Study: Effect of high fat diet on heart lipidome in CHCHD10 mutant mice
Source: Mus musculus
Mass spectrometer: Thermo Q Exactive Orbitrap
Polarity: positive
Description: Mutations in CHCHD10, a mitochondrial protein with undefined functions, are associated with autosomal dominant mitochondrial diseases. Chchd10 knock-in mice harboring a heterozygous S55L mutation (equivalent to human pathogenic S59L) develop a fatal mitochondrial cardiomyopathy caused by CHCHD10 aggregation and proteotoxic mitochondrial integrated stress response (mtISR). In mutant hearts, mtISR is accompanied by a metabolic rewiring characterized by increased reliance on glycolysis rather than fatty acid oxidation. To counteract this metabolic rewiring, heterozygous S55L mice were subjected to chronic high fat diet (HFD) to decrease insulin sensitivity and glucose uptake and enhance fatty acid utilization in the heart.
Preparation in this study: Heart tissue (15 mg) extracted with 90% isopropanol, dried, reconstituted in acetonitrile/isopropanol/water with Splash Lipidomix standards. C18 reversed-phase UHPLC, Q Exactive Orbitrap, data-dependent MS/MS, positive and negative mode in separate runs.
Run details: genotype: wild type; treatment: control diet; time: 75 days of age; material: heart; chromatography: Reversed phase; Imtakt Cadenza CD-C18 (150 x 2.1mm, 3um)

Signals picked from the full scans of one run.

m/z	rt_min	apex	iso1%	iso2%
854.5639	15.82	1.6e7	55	-
744.5514	15.84	8.3e6	44	16
828.5488	15.86	6.1e7	55	-
844.5241	15.86	1.2e7	59	23
790.5372	15.86	5.5e6	47	-
806.6309	15.95	2.7e7	57	-
806.6911	15.95	7.8e6	-	-
806.5678	15.99	7.2e9	51	15
570.5462	16.03	3.0e7	46	9
806.7131	16.03	4.8e6	-	-
759.5869	16.07	1.5e7	40	-
742.5616	16.09	6.0e6	-	-
832.5823	16.13	9.4e8	54	16
651.5334	16.13	1.2e7	58	-
911.5596	16.13	7.7e6	50	-
770.5667	16.13	4.5e6	39	-
928.5893	16.15	2.0e7	56	17
740.5201	16.16	7.9e6	-	-
854.5639	16.20	1.9e7	56	17
772.5259	16.22	2.7e7	53	17
870.5363	16.24	4.7e6	51	21
728.5173	16.30	4.5e6	48	12
706.5363	16.32	1.1e8	43	10
741.5288	16.32	6.4e6	41	15
725.5550	16.34	3.1e7	42	10
703.5736	16.40	7.2e8	43	10
858.5981	16.42	3.6e7	56	18
858.5248	16.43	1.7e7	57	15
794.5666	16.43	4.5e6	45	22
836.5414	16.47	3.1e8	53	16
651.5334	16.47	7.3e6	47	16
738.6455	16.49	2.2e8	45	11
732.5524	16.49	1.6e8	45	11
737.6398	16.49	8.4e6	-	-
804.5494	16.55	3.1e7	47	-
782.4711	16.55	8.8e6	-	-
820.5218	16.57	6.4e6	-	-
782.5681	16.59	4.6e9	49	14
904.5889	16.68	2.7e8	53	18
627.5336	16.68	2.6e8	47	10
887.5625	16.68	1.3e8	54	16
729.5892	16.68	5.9e7	45	13
820.5825	16.68	1.7e7	49	-
808.5829	16.70	1.7e9	51	14
909.5441	16.70	8.3e6	51	-
830.5652	16.72	5.4e6	-	-
623.5025	16.74	1.8e7	48	11
764.5214	16.76	1.2e9	48	13
786.5027	16.76	1.1e7	41	13
653.5488	16.76	4.8e6	39	-
930.6032	16.78	5.9e6	-	-
834.5983	16.80	8.3e7	51	17
812.5173	16.84	9.1e6	51	-
790.5375	16.86	9.2e8	51	14
649.5177	16.86	1.1e7	47	-
748.5258	16.86	4.7e6	-	-
790.5720	16.91	1.2e9	53	15
758.6257	16.91	1.3e7	-	-
758.5683	16.95	2.6e9	48	13
780.5508	16.97	1.5e7	47	-
880.5901	16.99	2.7e7	48	13
794.5857	16.99	6.2e6	-	-
758.4763	16.99	5.6e6	-	-
812.5424	17.01	6.3e7	51	16
603.5338	17.01	3.4e7	44	12
863.5629	17.01	1.4e7	54	19
577.5181	17.03	1.2e8	39	9
766.5577	17.03	6.4e7	44	13
749.5323	17.03	2.6e7	44	13
816.5878	17.05	1.6e8	55	-
784.5835	17.07	1.5e9	49	13
820.5827	17.07	1.1e8	54	17
838.5560	17.07	1.2e7	54	14
846.5983	17.08	9.8e6	66	19
816.5532	17.10	9.0e6	53	21
771.5136	17.12	6.2e6	-	-
796.5813	17.20	1.2e7	50	16
705.5892	17.22	6.4e7	45	9
814.5716	17.24	8.9e6	55	-
762.5033	17.24	7.4e6	53	-
792.5886	17.28	6.8e8	51	14
740.5213	17.28	1.5e8	45	12
830.5659	17.32	1.7e7	60	-
818.6033	17.33	1.1e8	54	15
846.5406	17.33	4.7e6	35	13
808.5833	17.35	1.4e9	52	16
720.5526	17.35	2.6e7	44	12
860.6146	17.35	1.2e7	66	17
625.5185	17.35	4.5e6	40	-
766.5374	17.37	2.9e8	50	13
788.5175	17.37	7.5e6	52	-
753.6125	17.41	3.9e8	45	11
834.5986	17.43	1.9e8	54	-
717.5894	17.43	2.9e7	50	11
752.6061	17.43	2.6e7	-	-
775.5933	17.43	5.1e6	44	-
906.6048	17.45	2.3e7	46	14
629.5494	17.45	2.0e7	49	14
792.5543	17.45	1.6e7	54	14
889.5785	17.45	1.1e7	45	17
766.5728	17.47	5.2e8	50	14
746.5686	17.49	3.6e7	50	-
812.6045	17.51	2.1e7	-	-
603.5340	17.51	1.4e7	45	11
788.5492	17.51	9.4e6	52	-
804.5878	17.53	1.4e7	51	9
796.5831	17.57	1.3e8	49	14
822.5985	17.58	1.9e7	54	17
716.5215	17.60	4.6e7	46	11
692.5580	17.62	5.1e6	47	14
786.4807	17.64	4.9e6	45	20
748.5266	17.66	1.4e9	48	13
770.5081	17.66	2.2e7	54	15
607.5076	17.66	9.9e6	41	10
743.6056	17.66	8.7e6	46	12
849.6471	17.66	5.5e6	64	19
778.5356	17.68	2.7e7	56	17
838.5574	17.70	4.3e7	53	17
742.5378	17.72	4.7e7	49	12
814.5576	17.74	1.3e7	46	-
774.5417	17.76	5.6e8	49	14
718.5722	17.78	7.5e6	46	12
768.5887	17.79	1.6e8	50	13
742.5732	17.79	1.2e8	48	13
772.5838	17.79	3.4e7	49	9
804.5880	17.79	1.6e7	54	22
796.5246	17.79	1.6e7	52	14
794.6041	17.81	1.3e8	52	14
799.6045	17.81	5.6e6	29	-
820.6211	17.85	5.6e6	57	-
810.5996	17.87	2.2e8	50	15
860.6146	17.87	3.4e7	60	17
834.4700	17.89	9.3e6	66	-
836.5396	17.89	5.8e6	-	-
834.5996	17.93	6.9e9	54	16
766.5371	17.97	1.2e8	49	13
834.5336	17.97	3.5e7	45	23
629.5486	17.97	9.6e6	37	-
906.6050	17.97	8.4e6	45	-
858.5860	17.97	6.8e6	-	-
889.5804	17.97	4.6e6	51	-
924.5986	17.99	5.6e6	64	-
536.1648	18.01	4.9e6	-	-
777.5614	18.02	8.3e6	27	-
711.5652	18.04	7.9e7	44	9
710.5593	18.04	5.5e6	-	-
792.5528	18.06	1.7e8	50	14
856.5808	18.06	3.4e7	57	-
550.6273	18.06	6.5e6	47	-
872.5527	18.08	7.0e6	49	-
769.5503	18.08	4.9e6	27	-
744.5889	18.10	5.1e7	46	11
792.5887	18.12	1.3e8	52	-
770.6037	18.12	2.0e7	48	10
819.6076	18.12	5.4e6	-	-
754.5371	18.14	9.0e6	48	-
746.5089	18.14	6.1e6	52	-
724.5269	18.16	1.7e8	47	13
772.5232	18.16	6.2e6	45	-
756.5503	18.18	1.5e7	41	-
822.5987	18.18	1.2e7	52	23
818.6037	18.18	1.0e7	-	-
762.5380	18.18	6.0e6	47	14
734.5685	18.20	1.9e9	46	12
840.5731	18.20	2.3e7	48	12
750.5422	18.22	1.3e8	52	14
760.5838	18.27	4.4e9	47	12
731.6052	18.27	3.2e8	44	11
782.5656	18.27	2.8e7	48	-
513.5365	18.29	7.3e7	36	8
531.5470	18.29	4.5e7	38	11
777.5610	18.29	7.9e6	-	-
810.5993	18.37	5.2e9	51	14
832.5804	18.37	2.3e7	49	-
848.5552	18.39	4.7e6	-	-
836.6140	18.43	4.8e8	53	15
818.5674	18.46	2.0e7	44	16
700.5264	18.48	1.7e7	49	17
762.5427	18.50	2.0e7	52	17
792.5527	18.52	3.1e9	50	14
757.6209	18.52	1.1e8	52	15
651.5342	18.52	4.1e7	50	14
814.5337	18.54	2.0e7	58	-
893.6718	18.54	7.1e6	63	-
753.5602	18.54	4.9e6	-	-
783.6379	18.54	4.5e6	53	-
790.5580	18.58	2.5e7	53	-
726.5425	18.58	1.4e7	55	12
818.6036	18.62	1.3e8	52	-
605.5493	18.62	9.9e6	49	12
786.5998	18.64	2.8e9	49	13
794.6025	18.64	4.8e7	52	-
748.5827	18.66	8.4e6	55	-
786.5394	18.67	1.0e7	61	20
848.6145	18.69	7.7e7	54	16
808.5807	18.69	3.0e7	53	-
750.5424	18.73	1.0e8	46	13
824.5544	18.73	5.5e6	54	29
780.5519	18.73	5.1e6	47	-
772.5241	18.75	5.6e6	43	-
